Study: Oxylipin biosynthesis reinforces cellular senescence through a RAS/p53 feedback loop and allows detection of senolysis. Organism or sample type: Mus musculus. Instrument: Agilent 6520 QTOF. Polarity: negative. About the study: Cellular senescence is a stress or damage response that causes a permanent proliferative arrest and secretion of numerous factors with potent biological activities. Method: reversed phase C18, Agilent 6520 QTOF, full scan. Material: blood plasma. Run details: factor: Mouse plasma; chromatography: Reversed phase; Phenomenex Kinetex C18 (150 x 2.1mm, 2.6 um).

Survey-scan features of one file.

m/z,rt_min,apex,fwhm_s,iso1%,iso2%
107.050,30.25,9.3e2,17,-,-
546.384,30.27,2.0e3,16,-,-
1055.918,30.27,1.7e3,15,-,-
837.636,30.27,1.7e3,30,-,-
840.581,30.27,1.7e3,15,-,-
514.894,30.27,1.2e3,18,-,-
802.610,30.27,1.2e3,24,-,-
577.519,30.28,2.5e3,7,-,-
139.108,30.28,2.5e3,99,-,-
466.464,30.28,1.6e3,25,-,-
1045.888,30.28,1.1e3,10,-,-
653.089,30.30,2.4e3,40,-,-
675.634,30.30,2.2e3,13,-,-
165.127,30.30,1.6e3,9,-,-
645.586,30.30,1.3e3,14,-,-
825.630,30.32,2.5e3,14,-,-
680.608,30.32,2.3e3,16,-,-
891.737,30.32,1.8e3,25,-,-
808.633,30.32,1.8e3,21,-,-
848.675,30.32,1.7e3,12,-,-
828.627,30.32,1.7e3,18,-,-
257.938,30.32,1.7e3,78,-,-
327.215,30.32,1.6e3,7,-,-
841.595,30.32,1.5e3,18,-,-
1025.771,30.32,1.1e3,16,-,-
1133.871,30.32,1.1e3,12,-,-
748.639,30.33,2.0e3,23,-,-
243.143,30.33,1.3e3,7,-,-
763.652,30.33,1.3e3,7,-,-
169.156,30.33,8.8e2,8,-,-
411.323,30.35,1.2e3,7,-,-
678.602,30.35,1.2e3,7,-,-
390.310,30.37,2.4e3,106,-,-
200.119,30.37,2.3e3,49,-,-
873.700,30.37,2.1e3,21,-,-
832.484,30.37,2.0e3,12,-,-
905.657,30.37,2.0e3,6,-,-
877.718,30.37,1.9e3,15,-,-
875.713,30.37,1.9e3,15,-,-
779.636,30.37,1.8e3,6,-,-
715.595,30.37,1.7e3,9,-,-
809.632,30.37,1.7e3,13,-,-
835.644,30.37,1.7e3,9,-,-
837.433,30.37,1.4e3,15,-,-
221.104,30.37,1.4e3,13,-,-
1009.772,30.37,1.3e3,6,-,-
1131.902,30.37,1.0e3,14,-,-
525.402,30.39,1.2e3,9,-,-
677.601,30.40,2.1e3,16,-,-
339.320,30.40,1.9e3,12,-,-
875.749,30.40,1.5e3,9,-,-
114.066,30.40,1.4e3,24,-,-
613.528,30.40,1.2e3,7,-,-
676.642,30.40,1.2e3,11,-,-
749.640,30.42,2.0e3,27,-,-
734.658,30.42,1.8e3,11,-,-
826.618,30.42,1.5e3,10,-,-
1005.807,30.42,1.4e3,15,-,-
1117.903,30.42,1.0e3,11,-,-
773.650,30.44,1.6e3,6,-,-
759.680,30.44,1.6e3,23,-,-
804.467,30.44,1.3e3,19,-,-
959.823,30.44,1.1e3,12,-,-
963.792,30.44,1.1e3,6,-,-
609.498,30.44,1.1e3,10,-,-
921.743,30.44,9.5e2,9,-,-
1055.934,30.45,1.8e3,10,-,-
81.035,30.45,1.8e3,94,-,-
831.729,30.45,1.4e3,12,-,-
859.762,30.45,1.3e3,11,-,-
709.943,30.45,9.0e2,19,-,-
723.566,30.47,2.0e3,14,-,-
829.643,30.47,1.8e3,12,-,-
935.730,30.47,1.6e3,9,-,-
961.794,30.47,1.5e3,11,-,-
965.723,30.47,1.5e3,11,-,-
593.523,30.47,1.5e3,16,-,-
975.798,30.47,1.5e3,8,-,-
802.619,30.47,1.1e3,4,-,-
184.178,30.49,1.9e3,109,-,-
123.045,30.49,1.4e3,32,-,-
751.597,30.49,1.3e3,8,-,-
382.372,30.49,1.2e3,13,-,-
664.613,30.49,1.2e3,20,-,-
1019.814,30.49,9.9e2,8,-,-
437.415,30.50,2.2e3,10,-,-
763.655,30.50,1.6e3,13,-,-
167.139,30.50,1.5e3,25,-,-
135.044,30.50,1.4e3,12,-,-
507.457,30.50,1.3e3,8,-,-
997.076,30.50,1.0e3,33,-,-
801.602,30.52,2.0e3,6,-,-
772.640,30.52,1.7e3,19,-,-
1036.993,30.52,1.5e3,15,-,-
315.149,30.52,1.5e3,12,-,-
580.528,30.52,1.5e3,36,-,-
721.596,30.52,1.4e3,6,-,-
607.509,30.52,1.3e3,8,-,-
249.964,30.52,1.3e3,15,-,-
311.248,30.52,1.3e3,4,-,-
